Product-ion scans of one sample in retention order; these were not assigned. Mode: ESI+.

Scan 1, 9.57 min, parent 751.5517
mass/charge | norm. int. [%]
117.0928 | 74
173.1189 | 56
175.1273 | 53
214.1376 | 44
215.1616 | 42
233.1730 | 61
291.2129 | 90
387.2365 | 60
440.3176 | 44
597.4395 | 48
715.4445 | 39
731.5034 | 39
749.5986 | 83
751.5485 | 100

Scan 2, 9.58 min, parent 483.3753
mass/charge | norm. int. [%]
95.0881 | 5
97.0641 | 5
109.0661 | 6
109.1016 | 5
173.0967 | 5
179.1081 | 7
199.0917 | 6
227.1760 | 4
296.1618 | 5
307.1873 | 4
465.3545 | 4
466.3827 | 7
481.3632 | 17
483.3796 | 100

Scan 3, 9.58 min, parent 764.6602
mass/charge | norm. int. [%]
97.0655 | 11
105.0321 | 8
144.0933 | 9
221.1517 | 9
283.2608 | 100
284.2623 | 22
327.2889 | 16
337.1046 | 71
338.1098 | 12
449.3440 | 10
509.4059 | 10
761.4625 | 8
761.5584 | 10
762.5735 | 12

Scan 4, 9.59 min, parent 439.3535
mass/charge | norm. int. [%]
121.1037 | 7
123.0813 | 8
137.1295 | 9
145.1015 | 13
149.0954 | 12
149.1345 | 11
163.1099 | 8
189.1579 | 10
191.1414 | 9
205.1601 | 9
287.2322 | 16
288.2319 | 8
301.2164 | 7
439.3528 | 100

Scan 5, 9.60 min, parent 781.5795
mass/charge | norm. int. [%]
115.0739 | 14
117.0905 | 33
175.1296 | 47
184.0728 | 19
233.1761 | 40
291.2166 | 26
337.1013 | 21
389.2440 | 32
425.3082 | 18
465.3649 | 18
483.3606 | 18
679.4603 | 13
779.4567 | 100
781.5851 | 18

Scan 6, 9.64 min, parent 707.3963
mass/charge | norm. int. [%]
223.0217 | 4
225.0379 | 6
297.0218 | 32
315.0340 | 29
316.0370 | 6
333.0360 | 5
365.1345 | 9
366.1344 | 6
577.2606 | 6
579.2723 | 6
651.3337 | 15
652.3369 | 6
653.3497 | 14
707.3962 | 100

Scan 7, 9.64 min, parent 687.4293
mass/charge | norm. int. [%]
223.0228 | 10
225.0360 | 10
251.0212 | 9
267.0098 | 9
295.0072 | 23
296.0096 | 12
297.0237 | 100
298.0241 | 19
301.0214 | 9
313.0215 | 19
315.0329 | 65
316.0420 | 8
371.0956 | 17
685.4938 | 12

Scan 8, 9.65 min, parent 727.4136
mass/charge | norm. int. [%]
193.1941 | 10
313.0119 | 12
325.2011 | 11
337.1089 | 10
537.2877 | 14
599.4359 | 16
667.3328 | 13
669.3354 | 10
671.3393 | 11
723.3938 | 42
724.3923 | 100
725.4028 | 76
725.5590 | 19
727.4035 | 67

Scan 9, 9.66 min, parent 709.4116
mass/charge | norm. int. [%]
297.0210 | 1
298.0267 | 2
315.0350 | 2
365.1353 | 3
551.2878 | 1
577.2553 | 1
579.2795 | 6
607.3435 | 2
651.3297 | 4
652.3359 | 1
653.3492 | 10
654.3563 | 4
707.3972 | 34
709.4109 | 100

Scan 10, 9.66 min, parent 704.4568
mass/charge | norm. int. [%]
225.0396 | 11
249.0023 | 13
251.0174 | 8
267.0141 | 11
295.0074 | 16
297.0236 | 100
298.0256 | 13
313.0185 | 18
315.0333 | 96
316.0389 | 9
323.0753 | 8
371.0965 | 21
427.1584 | 14
651.3413 | 8

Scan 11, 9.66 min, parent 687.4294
mass/charge | norm. int. [%]
179.0360 | 6
207.0292 | 10
225.0364 | 17
249.0061 | 6
251.0163 | 6
267.0173 | 7
269.0230 | 9
297.0223 | 100
298.0287 | 6
315.0330 | 55
357.0781 | 10
371.0897 | 6
685.4861 | 7
685.5269 | 5

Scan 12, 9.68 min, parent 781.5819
mass/charge | norm. int. [%]
117.0905 | 67
157.1216 | 59
175.1332 | 100
186.1223 | 28
233.1737 | 99
273.1888 | 38
291.2159 | 42
349.2562 | 37
389.2487 | 35
447.2913 | 42
505.3315 | 33
621.4219 | 28
679.4614 | 31
781.5819 | 34

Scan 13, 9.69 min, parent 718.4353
mass/charge | norm. int. [%]
239.0896 | 14
267.0862 | 22
283.2643 | 16
293.0659 | 11
311.0014 | 21
311.0723 | 27
323.1482 | 39
324.1495 | 12
333.0315 | 11
367.1360 | 28
397.2226 | 31
423.1987 | 100
424.2001 | 27
497.2697 | 28

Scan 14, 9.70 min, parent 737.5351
mass/charge | norm. int. [%]
87.0428 | 7
175.1358 | 10
229.1384 | 14
233.1784 | 9
291.2195 | 9
365.1365 | 100
366.1385 | 16
413.2657 | 9
435.2930 | 9
599.4239 | 25
600.4410 | 8
735.4324 | 27
735.5499 | 8
737.5430 | 23

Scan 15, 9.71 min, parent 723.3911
mass/charge | norm. int. [%]
283.2673 | 11
311.2909 | 3
333.0504 | 5
337.0261 | 4
337.1042 | 39
413.2624 | 10
593.2469 | 3
594.2590 | 3
611.2736 | 6
621.3149 | 4
667.3199 | 9
668.3337 | 7
721.3956 | 8
723.3893 | 100

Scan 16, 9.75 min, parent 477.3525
mass/charge | norm. int. [%]
95.0867 | 10
111.1162 | 8
125.0955 | 8
137.1335 | 9
141.0895 | 8
143.0882 | 8
147.1173 | 17
179.1350 | 8
227.1783 | 10
251.0425 | 8
289.1794 | 8
475.2839 | 10
475.3887 | 8
477.3561 | 100

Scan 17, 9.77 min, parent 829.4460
mass/charge | norm. int. [%]
283.2036 | 9
309.2767 | 17
361.0100 | 8
366.1317 | 10
483.3685 | 9
489.3487 | 12
603.4821 | 9
717.4832 | 8
755.3783 | 12
786.0776 | 8
825.5953 | 10
826.5937 | 13
827.5931 | 8
829.4429 | 100

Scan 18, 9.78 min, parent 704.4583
mass/charge | norm. int. [%]
223.0248 | 9
269.0263 | 9
297.0216 | 98
298.0300 | 11
315.0331 | 100
316.0361 | 16
317.0388 | 6
337.1056 | 12
365.1337 | 43
366.1371 | 8
371.0976 | 23
483.2167 | 6
701.5095 | 7
702.5621 | 5

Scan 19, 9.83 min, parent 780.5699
mass/charge | norm. int. [%]
115.0745 | 42
117.0933 | 36
157.1194 | 31
175.1321 | 100
233.1707 | 63
337.1054 | 27
387.2281 | 25
505.3429 | 23
621.4205 | 25
679.4602 | 23
737.5031 | 28
777.5557 | 56
778.5550 | 27
780.5619 | 24

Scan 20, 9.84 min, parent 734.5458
mass/charge | norm. int. [%]
87.0457 | 12
147.1189 | 12
157.1121 | 11
159.1245 | 11
183.2176 | 13
242.1969 | 12
337.1010 | 19
599.4320 | 26
600.4295 | 15
655.3940 | 11
731.4655 | 43
731.5471 | 21
732.4714 | 30
734.5460 | 100

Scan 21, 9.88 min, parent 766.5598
mass/charge | norm. int. [%]
117.0900 | 26
175.1308 | 16
233.1726 | 12
261.1726 | 11
283.2619 | 100
284.2654 | 21
337.1034 | 12
365.1394 | 24
435.2926 | 11
599.4163 | 11
763.4712 | 24
763.5717 | 12
764.4656 | 29
764.6553 | 75

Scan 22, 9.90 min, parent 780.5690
mass/charge | norm. int. [%]
117.0887 | 37
157.1177 | 51
173.1164 | 39
175.1317 | 93
184.0708 | 29
233.1709 | 100
291.2133 | 31
365.1368 | 34
389.2472 | 40
447.2799 | 33
465.3390 | 43
679.4601 | 35
737.5090 | 31
778.5477 | 41

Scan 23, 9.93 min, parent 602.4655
mass/charge | norm. int. [%]
119.0815 | 5
221.1872 | 6
229.1806 | 5
241.1545 | 6
259.2043 | 4
261.1040 | 5
262.1147 | 5
276.1202 | 7
337.1117 | 5
365.1265 | 14
599.4200 | 19
600.4319 | 10
600.7682 | 5
602.4652 | 100

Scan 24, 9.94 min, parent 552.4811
mass/charge | norm. int. [%]
89.0607 | 27
103.0772 | 7
133.0874 | 9
135.0852 | 7
157.1209 | 8
283.1702 | 11
296.3264 | 8
298.3500 | 7
477.2765 | 9
535.4464 | 11
549.4611 | 10
549.6155 | 7
550.4456 | 8
550.6257 | 100

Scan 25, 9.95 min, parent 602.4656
mass/charge | norm. int. [%]
149.1049 | 23
167.0519 | 25
252.2825 | 25
255.2283 | 43
283.2626 | 43
289.1958 | 24
305.1407 | 26
349.2722 | 22
365.1290 | 42
437.2008 | 27
465.3367 | 22
599.4236 | 24
600.4271 | 41
602.4655 | 100

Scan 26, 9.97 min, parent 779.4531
mass/charge | norm. int. [%]
99.0806 | 8
175.1339 | 21
184.0720 | 10
215.1504 | 7
233.1746 | 9
337.0982 | 9
380.2382 | 6
563.3777 | 11
677.3915 | 6
723.3840 | 7
737.5117 | 6
776.6122 | 6
777.5095 | 9
779.4539 | 100

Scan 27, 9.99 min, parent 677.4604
mass/charge | norm. int. [%]
95.0784 | 3
283.2630 | 8
284.2658 | 8
337.1018 | 45
338.1049 | 4
357.1986 | 3
365.1342 | 100
366.1363 | 27
421.2162 | 6
489.3495 | 4
505.3462 | 5
674.5035 | 5
675.4712 | 8
677.4586 | 51

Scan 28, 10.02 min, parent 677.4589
mass/charge | norm. int. [%]
209.1253 | 3
227.2004 | 9
243.0981 | 5
283.2599 | 4
337.1028 | 55
365.1350 | 100
366.1390 | 34
382.2277 | 3
489.3449 | 5
505.3442 | 3
674.5016 | 8
675.4485 | 6
675.5271 | 4
677.4641 | 29

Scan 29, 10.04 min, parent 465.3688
mass/charge | norm. int. [%]
90.9744 | 8
109.0903 | 7
119.0868 | 7
121.0986 | 9
176.1217 | 9
183.0994 | 7
225.1979 | 6
243.1767 | 8
249.8833 | 7
268.1756 | 6
337.1042 | 7
345.3147 | 8
463.4126 | 7
465.3650 | 100

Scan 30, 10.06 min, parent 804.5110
mass/charge | norm. int. [%]
283.2616 | 78
284.2686 | 25
341.0149 | 100
359.0200 | 68
365.1332 | 26
397.0810 | 20
398.0769 | 19
415.0873 | 23
465.3663 | 19
471.1538 | 30
527.2080 | 24
736.5366 | 18
800.5284 | 18
801.5365 | 34

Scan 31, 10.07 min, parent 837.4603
mass/charge | norm. int. [%]
117.0918 | 8
118.0933 | 4
157.1231 | 3
175.1340 | 4
309.2775 | 13
311.3036 | 3
312.2948 | 7
538.2714 | 4
640.3370 | 4
833.4483 | 3
833.6367 | 4
834.6606 | 5
835.4803 | 13
837.4594 | 100

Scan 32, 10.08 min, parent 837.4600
mass/charge | norm. int. [%]
117.0914 | 3
157.1213 | 2
175.1322 | 7
177.1118 | 3
227.1272 | 3
233.1778 | 7
309.2798 | 13
310.2801 | 4
640.3345 | 3
781.4019 | 5
834.6735 | 5
835.4833 | 16
835.6519 | 4
837.4612 | 100

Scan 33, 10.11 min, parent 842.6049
mass/charge | norm. int. [%]
117.0908 | 43
175.1348 | 65
215.1496 | 37
233.1749 | 85
244.1628 | 34
291.2193 | 34
737.5095 | 34
795.5373 | 32
838.4668 | 91
839.4614 | 59
839.6176 | 32
839.6630 | 31
840.4655 | 31
842.6043 | 100

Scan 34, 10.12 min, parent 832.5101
mass/charge | norm. int. [%]
295.0081 | 10
309.2762 | 28
310.2867 | 15
335.1455 | 18
351.0715 | 10
407.1360 | 10
409.2219 | 11
435.1999 | 17
481.2042 | 26
509.2767 | 11
537.2691 | 100
538.2734 | 38
639.3373 | 50
640.3365 | 36

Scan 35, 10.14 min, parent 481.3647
mass/charge | norm. int. [%]
133.1021 | 5
147.0594 | 5
188.2381 | 4
189.1611 | 5
225.0399 | 7
229.0732 | 5
250.0284 | 4
271.1686 | 5
277.1742 | 5
281.0255 | 5
337.1108 | 5
365.2775 | 13
379.2769 | 6
481.3658 | 100

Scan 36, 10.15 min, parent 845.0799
mass/charge | norm. int. [%]
117.0917 | 23
157.1234 | 21
175.1315 | 31
186.1219 | 26
215.1433 | 35
389.2496 | 22
447.2918 | 35
505.3337 | 21
563.3747 | 25
621.4136 | 19
842.1021 | 32
842.6021 | 49
843.1061 | 24
845.0789 | 100

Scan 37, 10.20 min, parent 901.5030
mass/charge | norm. int. [%]
133.0878 | 9
283.2594 | 23
284.2637 | 9
285.2709 | 10
293.2164 | 10
365.1317 | 12
521.2025 | 9
564.4280 | 8
636.3298 | 8
897.6931 | 11
898.7521 | 10
899.5577 | 8
899.6758 | 12
901.4981 | 100

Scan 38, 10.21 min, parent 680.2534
mass/charge | norm. int. [%]
95.0874 | 3
243.1085 | 2
283.2626 | 4
284.2608 | 3
337.1033 | 57
338.1068 | 13
365.1340 | 100
365.2198 | 2
366.1375 | 22
367.1395 | 7
393.2234 | 2
677.4421 | 3
677.5135 | 3
678.5986 | 4

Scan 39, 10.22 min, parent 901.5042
mass/charge | norm. int. [%]
283.2621 | 13
284.2693 | 10
309.2732 | 5
337.1034 | 5
395.9985 | 5
481.3639 | 6
492.1348 | 4
763.5455 | 4
897.6744 | 8
897.7401 | 9
898.6724 | 8
899.5699 | 12
899.6397 | 9
901.5044 | 100

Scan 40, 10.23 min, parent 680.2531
mass/charge | norm. int. [%]
135.0824 | 3
175.1481 | 2
243.0983 | 4
283.2657 | 6
284.2590 | 5
337.1046 | 51
338.1044 | 10
365.1331 | 100
366.1396 | 22
367.1404 | 4
677.4645 | 3
677.5037 | 6
678.5919 | 4

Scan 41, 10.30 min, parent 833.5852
mass/charge | norm. int. [%]
115.0739 | 19
117.0933 | 23
175.1313 | 45
215.1388 | 21
309.2747 | 25
337.1042 | 42
517.3860 | 100
518.3903 | 31
519.3929 | 29
520.4039 | 17
652.6020 | 19
830.0629 | 26
830.6332 | 22
831.6880 | 18

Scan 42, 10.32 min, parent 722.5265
mass/charge | norm. int. [%]
115.0768 | 6
117.0917 | 10
157.1210 | 5
175.1330 | 7
233.1778 | 5
283.2628 | 100
284.2663 | 22
285.2701 | 7
291.2165 | 5
349.2554 | 8
563.3768 | 6
679.4586 | 8
720.5447 | 10
720.6365 | 47

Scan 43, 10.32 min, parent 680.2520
mass/charge | norm. int. [%]
267.1145 | 2
283.2630 | 14
284.2648 | 5
337.1046 | 34
338.1058 | 12
339.1125 | 3
365.1348 | 100
366.1399 | 38
367.1397 | 7
677.4757 | 5
678.4750 | 3
678.5396 | 3
678.6063 | 8

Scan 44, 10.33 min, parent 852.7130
mass/charge | norm. int. [%]
177.1119 | 17
183.2096 | 14
283.2646 | 100
284.2688 | 16
309.1593 | 9
371.3145 | 11
383.2349 | 10
407.2951 | 10
614.4554 | 10
679.4603 | 12
849.4960 | 15
849.6770 | 10
850.6918 | 23
852.7119 | 46

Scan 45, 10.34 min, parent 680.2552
mass/charge | norm. int. [%]
267.1223 | 4
283.2601 | 13
284.2683 | 9
285.2635 | 3
337.1031 | 50
338.1084 | 6
365.1348 | 100
366.1414 | 21
367.1441 | 5
369.2393 | 2
677.4473 | 3
677.5129 | 3
678.5936 | 3

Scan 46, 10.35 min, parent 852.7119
mass/charge | norm. int. [%]
117.0954 | 9
121.1040 | 6
133.0861 | 5
183.2096 | 6
199.1702 | 11
247.8217 | 5
283.2618 | 100
284.2697 | 29
307.1484 | 7
352.7986 | 5
559.4335 | 5
848.6160 | 6
849.6733 | 12
852.7025 | 18

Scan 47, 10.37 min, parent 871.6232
mass/charge | norm. int. [%]
117.0886 | 26
157.1219 | 37
175.1317 | 100
233.1743 | 61
273.1909 | 30
291.2129 | 30
302.2029 | 26
505.3339 | 23
563.3722 | 30
619.4020 | 24
708.6504 | 40
868.6386 | 36
869.6017 | 25
871.6233 | 81

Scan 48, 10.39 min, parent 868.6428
mass/charge | norm. int. [%]
117.0933 | 37
157.1218 | 48
175.1306 | 100
186.1243 | 35
215.1621 | 40
233.1752 | 45
273.1833 | 30
302.2043 | 35
349.2577 | 36
407.2989 | 30
447.2916 | 32
505.3391 | 31
866.6950 | 34
868.6548 | 44

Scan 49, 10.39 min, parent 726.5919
mass/charge | norm. int. [%]
141.0928 | 9
157.1221 | 8
199.1673 | 9
293.2150 | 11
337.1058 | 10
383.1983 | 8
425.3906 | 8
438.7871 | 8
439.2690 | 9
467.2969 | 8
505.3314 | 10
525.3564 | 7
661.4424 | 9
726.5900 | 100

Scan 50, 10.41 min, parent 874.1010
mass/charge | norm. int. [%]
117.0916 | 33
175.1327 | 21
186.1237 | 23
215.1433 | 28
273.1871 | 29
331.2309 | 16
447.2939 | 18
563.3781 | 21
621.4205 | 16
737.4965 | 19
871.1262 | 41
871.6230 | 46
872.1221 | 16
874.0984 | 100

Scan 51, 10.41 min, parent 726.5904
mass/charge | norm. int. [%]
262.2416 | 7
267.1743 | 7
283.2569 | 9
284.2610 | 21
309.2832 | 9
380.2392 | 9
387.2616 | 9
408.2590 | 9
438.7863 | 8
447.2910 | 7
467.2958 | 14
505.3278 | 10
506.3450 | 8
726.5864 | 100

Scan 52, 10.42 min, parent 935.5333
mass/charge | norm. int. [%]
175.1341 | 8
177.1074 | 12
187.1504 | 9
309.2852 | 8
373.1785 | 7
644.4130 | 8
710.3782 | 11
854.4945 | 8
879.4631 | 9
932.6507 | 9
932.7056 | 10
933.5166 | 9
933.7145 | 8
935.5297 | 100

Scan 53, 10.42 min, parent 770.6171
mass/charge | norm. int. [%]
96.0876 | 11
179.1530 | 9
199.1698 | 22
234.1728 | 9
260.2359 | 9
291.1943 | 9
319.1187 | 9
320.8694 | 9
337.1032 | 21
503.2621 | 9
767.5068 | 12
768.5574 | 9
768.5955 | 10
770.6163 | 100

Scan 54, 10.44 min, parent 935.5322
mass/charge | norm. int. [%]
97.8923 | 7
123.0414 | 7
169.1185 | 6
193.1171 | 5
241.1505 | 6
258.0626 | 6
413.0337 | 9
449.2069 | 6
741.4871 | 7
932.6421 | 8
933.5491 | 8
933.6761 | 11
933.7393 | 7
935.5299 | 100

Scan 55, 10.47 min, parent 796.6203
mass/charge | norm. int. [%]
217.0837 | 10
227.1193 | 10
227.1994 | 100
228.2085 | 27
309.2774 | 22
311.2917 | 10
325.2912 | 10
341.2846 | 9
513.3622 | 10
793.5605 | 13
793.6025 | 10
794.0809 | 11
794.5680 | 22
796.6288 | 39

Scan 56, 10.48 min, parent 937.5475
mass/charge | norm. int. [%]
226.9518 | 3
255.2274 | 2
283.2693 | 2
395.0124 | 2
396.0315 | 2
413.0294 | 2
465.3768 | 2
470.1051 | 2
713.3566 | 2
767.4085 | 2
935.5336 | 39
935.6288 | 2
935.7505 | 2
937.5451 | 100

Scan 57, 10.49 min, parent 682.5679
mass/charge | norm. int. [%]
145.0344 | 5
199.1694 | 8
267.2871 | 5
284.2730 | 6
293.2057 | 6
337.0997 | 46
338.1043 | 19
365.1359 | 100
366.1375 | 52
367.1375 | 11
367.2608 | 5
383.2398 | 9
493.3868 | 7
682.5666 | 62

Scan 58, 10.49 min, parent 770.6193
mass/charge | norm. int. [%]
115.0746 | 6
145.0549 | 5
164.9202 | 5
179.1393 | 6
199.1669 | 11
283.2700 | 8
284.2654 | 5
285.2673 | 9
337.1015 | 8
706.6348 | 6
767.5283 | 7
767.5737 | 8
768.5807 | 11
770.6143 | 100

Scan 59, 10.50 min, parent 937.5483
mass/charge | norm. int. [%]
227.2455 | 1
395.0165 | 3
396.0270 | 2
397.0274 | 2
413.0290 | 2
414.0303 | 2
415.0244 | 1
469.0931 | 1
525.1631 | 1
767.4160 | 2
935.5345 | 34
935.6639 | 3
935.7594 | 1
937.5490 | 100

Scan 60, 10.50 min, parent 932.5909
mass/charge | norm. int. [%]
395.0258 | 69
411.0215 | 34
413.0323 | 100
414.0327 | 25
467.0798 | 43
469.0958 | 73
470.0997 | 20
523.1437 | 26
525.1562 | 75
526.1649 | 36
581.2174 | 30
655.2937 | 37
711.3575 | 42
841.4951 | 21

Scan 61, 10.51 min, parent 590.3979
mass/charge | norm. int. [%]
117.0920 | 23
186.1239 | 14
233.1725 | 19
273.1889 | 17
307.1859 | 21
313.1943 | 16
389.2515 | 28
445.2786 | 18
447.2894 | 38
503.3152 | 18
563.3725 | 31
587.5427 | 29
588.5505 | 19
590.3969 | 100

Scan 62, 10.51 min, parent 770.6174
mass/charge | norm. int. [%]
179.1182 | 5
191.1371 | 5
252.1597 | 5
260.2408 | 5
283.2623 | 5
284.2672 | 5
309.2962 | 6
312.2602 | 5
365.1384 | 7
412.3697 | 5
447.2967 | 7
767.5447 | 5
768.6388 | 5
770.6168 | 100

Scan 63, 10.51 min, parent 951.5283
mass/charge | norm. int. [%]
291.1643 | 6
307.6999 | 6
337.1040 | 9
349.2589 | 7
449.2162 | 6
870.1237 | 7
871.1262 | 7
873.6074 | 14
926.1295 | 6
949.4796 | 6
949.5367 | 18
949.6763 | 8
949.7395 | 8
951.5302 | 100

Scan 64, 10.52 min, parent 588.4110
mass/charge | norm. int. [%]
117.0898 | 73
157.1206 | 27
159.1401 | 34
175.1358 | 53
233.1716 | 48
291.2165 | 28
307.1863 | 27
389.2474 | 89
438.2914 | 27
447.2887 | 94
448.2834 | 34
505.3288 | 100
506.3382 | 27
563.3729 | 70

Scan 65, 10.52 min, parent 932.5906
mass/charge | norm. int. [%]
395.0215 | 77
411.0182 | 19
413.0351 | 77
414.0310 | 15
467.0771 | 22
469.0963 | 79
523.1415 | 28
525.1571 | 100
526.1636 | 18
581.2178 | 24
655.2955 | 26
711.3572 | 20
712.3519 | 15
841.4965 | 20

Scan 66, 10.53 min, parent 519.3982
mass/charge | norm. int. [%]
97.0632 | 6
111.0765 | 10
158.9661 | 6
160.1229 | 5
165.1692 | 5
217.1233 | 6
233.1133 | 12
235.1301 | 100
236.1309 | 6
255.2340 | 5
257.2420 | 5
279.1508 | 6
311.2696 | 5
517.3837 | 23

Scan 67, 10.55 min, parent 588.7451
mass/charge | norm. int. [%]
115.0762 | 42
117.0921 | 74
157.1245 | 41
175.1306 | 47
307.1820 | 33
313.2007 | 29
389.2484 | 67
409.2706 | 29
447.2903 | 100
467.3043 | 28
487.3216 | 34
505.3273 | 58
563.3792 | 41
564.3761 | 28

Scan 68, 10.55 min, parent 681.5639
mass/charge | norm. int. [%]
227.2002 | 3
243.1002 | 2
283.2679 | 3
337.1029 | 51
338.1056 | 8
339.1178 | 4
365.1361 | 100
366.1337 | 20
367.1438 | 3
545.4018 | 2
678.6063 | 2
679.5493 | 3
681.5630 | 88

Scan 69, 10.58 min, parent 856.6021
mass/charge | norm. int. [%]
175.1322 | 31
200.2061 | 11
215.1637 | 20
233.1741 | 18
258.1610 | 19
283.2602 | 25
291.2160 | 17
558.4224 | 11
680.4875 | 11
853.6262 | 14
853.7359 | 18
854.1301 | 18
854.6315 | 100
854.7437 | 11

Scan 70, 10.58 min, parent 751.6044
mass/charge | norm. int. [%]
113.0626 | 8
117.0902 | 12
293.2451 | 8
309.2772 | 19
310.2800 | 14
311.2903 | 16
312.2892 | 8
337.1027 | 10
353.2444 | 9
748.6511 | 8
749.4436 | 9
749.5223 | 33
749.5928 | 28
751.6086 | 100

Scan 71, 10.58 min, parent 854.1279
mass/charge | norm. int. [%]
99.0826 | 22
115.0764 | 28
117.0918 | 39
157.1187 | 22
175.1312 | 28
229.1388 | 19
233.1756 | 37
283.2626 | 100
284.2638 | 57
291.2143 | 21
331.2396 | 18
417.2427 | 21
475.2859 | 26
851.7144 | 29

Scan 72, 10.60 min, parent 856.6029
mass/charge | norm. int. [%]
117.0939 | 22
137.1096 | 25
157.1209 | 22
175.1321 | 54
204.1508 | 24
229.1380 | 37
345.7235 | 22
367.2653 | 21
407.2913 | 25
853.7156 | 41
854.1270 | 43
854.6285 | 100
854.7102 | 26
856.6126 | 67

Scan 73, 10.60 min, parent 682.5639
mass/charge | norm. int. [%]
199.1687 | 12
200.1713 | 4
299.0610 | 4
337.1039 | 40
338.1089 | 21
355.0673 | 3
365.1344 | 100
366.1367 | 40
367.1421 | 5
401.2299 | 4
617.3716 | 5
679.5482 | 4
680.5638 | 3
682.5647 | 70

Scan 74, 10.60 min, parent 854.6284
mass/charge | norm. int. [%]
87.0451 | 28
99.0811 | 17
117.0905 | 18
135.1019 | 18
159.1353 | 16
175.1313 | 37
233.1754 | 21
261.1657 | 21
533.3300 | 18
851.7216 | 24
852.5702 | 23
852.6133 | 17
852.7162 | 60
854.6275 | 100

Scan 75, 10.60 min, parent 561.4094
mass/charge | norm. int. [%]
96.9217 | 8
135.1151 | 11
165.1235 | 7
173.1309 | 7
209.0831 | 8
226.9444 | 7
236.2334 | 8
303.1996 | 8
310.3095 | 12
325.1908 | 9
559.3646 | 14
559.4338 | 15
559.5157 | 59
561.4096 | 100

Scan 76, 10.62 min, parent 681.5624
mass/charge | norm. int. [%]
199.1663 | 9
243.1018 | 3
283.2598 | 3
284.2670 | 6
337.1039 | 45
338.1093 | 7
365.1351 | 100
366.1390 | 20
367.1409 | 5
401.2353 | 3
679.5581 | 5
681.5615 | 72

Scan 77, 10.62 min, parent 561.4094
mass/charge | norm. int. [%]
127.0755 | 10
152.1156 | 10
211.1531 | 10
262.1445 | 7
275.1190 | 14
282.3394 | 8
303.1903 | 11
304.1971 | 8
306.1669 | 8
325.1983 | 11
337.1183 | 13
559.4239 | 12
559.5144 | 100
561.4116 | 88

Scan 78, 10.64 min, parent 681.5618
mass/charge | norm. int. [%]
199.1694 | 5
283.2642 | 4
284.2681 | 7
337.1039 | 38
338.1083 | 11
365.1344 | 100
366.1393 | 22
367.1411 | 12
613.4779 | 4
678.5435 | 3
678.5869 | 3
679.5424 | 4
679.5897 | 4
681.5624 | 82

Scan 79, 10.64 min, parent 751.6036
mass/charge | norm. int. [%]
161.1352 | 8
309.2848 | 15
310.2848 | 9
311.2939 | 38
312.3020 | 16
355.3259 | 6
403.2449 | 6
421.3438 | 8
747.5856 | 8
748.5470 | 7
748.6204 | 6
749.5062 | 10
749.5958 | 17
751.6052 | 100

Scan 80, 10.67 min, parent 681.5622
mass/charge | norm. int. [%]
199.1725 | 2
283.2616 | 2
284.2651 | 9
337.1037 | 46
338.1066 | 5
339.1091 | 4
357.1997 | 3
365.1354 | 96
366.1389 | 22
401.2283 | 2
679.4646 | 4
679.5493 | 2
679.6036 | 2
681.5607 | 100

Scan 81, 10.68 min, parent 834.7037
mass/charge | norm. int. [%]
117.0945 | 9
149.1352 | 10
233.1716 | 8
243.1341 | 8
309.2773 | 100
310.2773 | 13
311.2886 | 11
507.3714 | 10
519.3994 | 8
548.4081 | 8
549.4398 | 11
553.4417 | 8
831.5958 | 9
834.7107 | 14

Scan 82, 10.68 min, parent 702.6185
mass/charge | norm. int. [%]
159.9656 | 5
283.2696 | 8
309.2772 | 100
310.2858 | 13
311.2990 | 20
337.1064 | 10
365.1340 | 11
389.2332 | 6
418.2290 | 6
419.2853 | 12
698.9831 | 8
699.4756 | 10
700.4691 | 7
700.5751 | 6

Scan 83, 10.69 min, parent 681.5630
mass/charge | norm. int. [%]
199.1745 | 3
261.1166 | 3
267.1195 | 3
283.2595 | 6
284.2675 | 3
285.2674 | 3
337.1031 | 54
338.1084 | 12
365.1347 | 100
366.1423 | 17
367.1385 | 5
679.5032 | 5
679.5425 | 4
681.5631 | 97

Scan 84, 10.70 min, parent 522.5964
mass/charge | norm. int. [%]
185.1167 | 3
205.1846 | 3
230.1221 | 3
235.1314 | 4
263.1662 | 3
270.3140 | 4
271.3115 | 4
272.3225 | 5
299.3542 | 5
317.1280 | 4
323.2569 | 3
324.2950 | 3
519.4022 | 7
522.5962 | 100

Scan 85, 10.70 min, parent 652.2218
mass/charge | norm. int. [%]
337.0585 | 2
337.1035 | 100
338.1057 | 22
649.5457 | 2

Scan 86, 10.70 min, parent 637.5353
mass/charge | norm. int. [%]
145.0987 | 8
152.1053 | 8
184.8872 | 9
185.0794 | 8
199.1676 | 33
227.2133 | 9
325.1982 | 16
326.2028 | 13
327.2284 | 11
337.0990 | 30
634.4758 | 8
635.4590 | 18
635.5340 | 18
637.5323 | 100

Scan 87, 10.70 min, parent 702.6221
mass/charge | norm. int. [%]
133.0833 | 18
175.1409 | 10
177.1122 | 10
283.2652 | 24
309.2774 | 100
310.2808 | 22
311.2914 | 26
365.1337 | 35
407.3339 | 11
417.2268 | 11
545.4124 | 16
631.4185 | 9
682.6229 | 9
700.5623 | 17

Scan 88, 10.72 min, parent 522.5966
mass/charge | norm. int. [%]
79.0567 | 4
85.0648 | 4
105.0341 | 4
109.1100 | 5
121.1149 | 4
163.0753 | 16
177.2072 | 3
201.1561 | 4
235.1354 | 6
240.2282 | 3
298.3410 | 13
323.2907 | 13
519.4117 | 7
522.5938 | 100

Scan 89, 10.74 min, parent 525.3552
mass/charge | norm. int. [%]
105.0845 | 5
106.0706 | 5
123.1203 | 4
135.1161 | 4
149.0979 | 5
243.1402 | 9
261.1042 | 5
270.3161 | 5
283.1611 | 5
298.3443 | 9
299.3603 | 5
522.5961 | 100
523.5990 | 68
525.3572 | 56

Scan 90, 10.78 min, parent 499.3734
mass/charge | norm. int. [%]
80.9450 | 8
99.0431 | 9
111.0816 | 8
131.0910 | 6
159.9828 | 11
189.0166 | 7
215.1033 | 100
216.1061 | 9
217.1189 | 23
233.1172 | 15
279.1265 | 6
364.9815 | 8
365.1360 | 16
366.1341 | 8

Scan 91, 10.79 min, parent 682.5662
mass/charge | norm. int. [%]
135.1188 | 4
183.0988 | 6
337.1031 | 45
338.1060 | 18
339.1047 | 6
365.1354 | 100
366.1385 | 37
367.1385 | 4
399.2119 | 4
401.2279 | 6
402.2334 | 5
679.5129 | 6
680.5534 | 4
682.5689 | 85

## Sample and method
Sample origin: Homo sapiens
Instrument: maXis
Study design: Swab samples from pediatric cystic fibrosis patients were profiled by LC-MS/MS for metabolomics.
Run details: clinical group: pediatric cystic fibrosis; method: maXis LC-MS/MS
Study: Pediatric CF samples
